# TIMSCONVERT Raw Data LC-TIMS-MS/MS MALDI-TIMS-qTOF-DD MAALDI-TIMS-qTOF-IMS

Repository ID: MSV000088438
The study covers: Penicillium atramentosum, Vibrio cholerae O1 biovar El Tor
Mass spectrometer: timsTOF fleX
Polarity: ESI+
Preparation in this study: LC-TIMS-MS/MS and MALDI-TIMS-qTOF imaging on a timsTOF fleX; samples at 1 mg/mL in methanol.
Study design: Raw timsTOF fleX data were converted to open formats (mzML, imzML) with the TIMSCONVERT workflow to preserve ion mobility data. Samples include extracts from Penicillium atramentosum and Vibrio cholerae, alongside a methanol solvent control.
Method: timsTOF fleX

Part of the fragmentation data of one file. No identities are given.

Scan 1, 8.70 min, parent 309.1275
mass  I(rel)
95.0853  20
95.0884  15
101.0803  13
107.0509  14
113.9726  32
162.0667  3
166.0683  14
180.9842  14
184.8333  8
198.0931  19
202.8386  17
230.1646  19
233.0312  3
267.1613  5
269.0346  14
274.1912  15
275.0789  15
309.1272  40
309.1299  100

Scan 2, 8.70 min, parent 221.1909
mass  I(rel)
95.0437  2
95.0868  11
96.1159  2
107.0820  16
107.0885  17
125.0962  31
125.0980  100
125.0998  41
126.1022  16
135.0833  10
151.1131  23
165.1288  11
221.1891  10
221.1914  18
221.1938  68

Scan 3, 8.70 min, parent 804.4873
mass  I(rel)
102.0694  22
103.0665  13
105.0703  27
105.0719  52
105.0735  29
105.0768  15
127.0765  14
128.0886  14
131.0892  30
133.0870  30
133.0888  14
147.0746  16
147.0823  16
147.1072  17
149.0957  17
181.1033  15
189.0964  13
225.1314  22
253.1641  15
346.2191  16
477.8180  13
540.5840  24
554.3607  21
699.9501  15
804.4820  37
804.4865  59
804.4909  100
804.4954  32

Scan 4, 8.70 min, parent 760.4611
mass  I(rel)
102.0726  21
103.0761  16
103.0777  16
105.0687  16
105.0703  26
105.0719  59
118.0609  22
121.0658  17
131.0747  31
133.0870  55
147.0823  23
148.0825  16
155.1000  17
177.1126  15
265.1658  17
272.1122  18
377.0077  15
431.0490  18
448.2784  17
455.9899  17
487.3087  17
675.9113  17
758.1511  15
760.4547  23
760.4590  31
760.4634  100
760.4677  37
760.4720  64

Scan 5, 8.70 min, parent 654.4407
mass  I(rel)
110.0822  38
117.0928  33
133.0870  49
133.0888  100
188.1025  39
208.1415  34
210.8129  33
234.1470  40
355.2305  33
359.2507  34
372.2485  45
389.6585  34
391.4573  45
401.2667  51
412.7755  37
426.9577  35
445.0522  44
465.5283  35
476.3097  35
507.3422  35
507.6625  36
547.8612  33
561.3851  34
583.3038  42
592.3611  45
624.3703  34
651.9294  33
652.0181  50

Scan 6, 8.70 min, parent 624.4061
mass  I(rel)
102.0678  81
109.0764  51
124.0837  88
129.0903  38
133.0870  100
134.0879  37
146.0969  46
177.1147  35
177.1168  40
178.1172  37
191.1315  43
255.1694  44
267.1587  39
349.7359  39
354.2304  49
366.0305  37
369.2332  37
373.8540  41
375.7324  42
377.4651  42
378.9648  43
382.0442  42
391.0604  37
408.2483  43
438.7704  56
492.9658  37
505.3224  37
579.3793  39

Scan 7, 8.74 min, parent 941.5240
mass  I(rel)
101.0613  24
102.0694  42
116.1218  4
127.0801  40
133.0870  38
135.0907  26
147.0880  39
147.1034  18
178.1172  29
190.9568  27
192.9535  35
473.2899  17
473.2933  36
522.2357  6
604.9619  12
785.5145  31
853.1559  11
859.1762  22
938.6934  18
939.5796  26
941.5133  47
941.5181  74
941.5230  49
941.5278  28
941.5327  100
941.5375  58

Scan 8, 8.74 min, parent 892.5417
mass  I(rel)
105.0703  53
105.0719  100
105.0735  21
106.0738  14
121.0675  6
121.0710  7
131.0711  6
131.0837  9
131.0873  9
133.0870  84
133.0888  14
134.0879  6
147.0823  10
149.0976  19
161.0604  6
177.1126  11
177.1168  7
225.1266  13
225.1361  7
269.1590  6
483.3122  6
484.7168  6
892.5294  10
892.5341  32
892.5388  33
892.5435  51
892.5482  43
892.5529  31

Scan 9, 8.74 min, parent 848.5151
mass  I(rel)
105.0703  100
105.0719  71
105.0735  19
106.0738  26
106.0770  15
117.0928  7
121.0658  14
131.0873  12
131.0910  6
133.0870  15
133.0888  33
133.0906  31
133.0924  7
134.0915  6
150.1008  11
177.1126  8
193.1226  8
225.1266  11
225.1338  9
227.1322  6
269.1538  11
727.3849  8
757.4072  6
846.4945  8
848.5049  39
848.5141  42
848.5187  61
848.5233  86

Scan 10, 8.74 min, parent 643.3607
mass  I(rel)
125.1351  7
154.9348  6
313.2305  6
317.1836  7
330.2159  7
332.2146  9
335.1677  14
341.1714  8
344.2285  7
349.1805  67
349.1835  100
349.1864  25
349.1894  14
349.4079  9
350.1882  11
350.1941  7
350.1971  6
351.9232  7
367.1894  7
367.1924  12
367.1955  12
371.1730  9
372.1662  9
422.2361  6
431.1146  8
563.4163  10
565.3347  6
580.3649  6

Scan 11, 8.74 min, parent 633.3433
mass  I(rel)
142.9396  29
142.9434  23
320.1766  29
339.1458  28
339.1575  100
339.1662  64
340.1652  31
351.1618  22

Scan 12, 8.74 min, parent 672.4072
mass  I(rel)
103.0665  18
105.0703  100
105.0719  96
105.0897  20
106.0738  34
109.0764  28
121.0658  38
121.0693  24
133.0888  30
147.0861  22
149.1015  19
274.8562  26
320.9576  24
382.2543  24
383.9090  26
401.9413  25
408.0216  20
412.7659  24
431.5282  27
463.2671  20
479.2768  27
551.3214  19
640.3848  19
655.3837  23
656.3834  25
667.1724  26
672.4032  25
672.4155  83
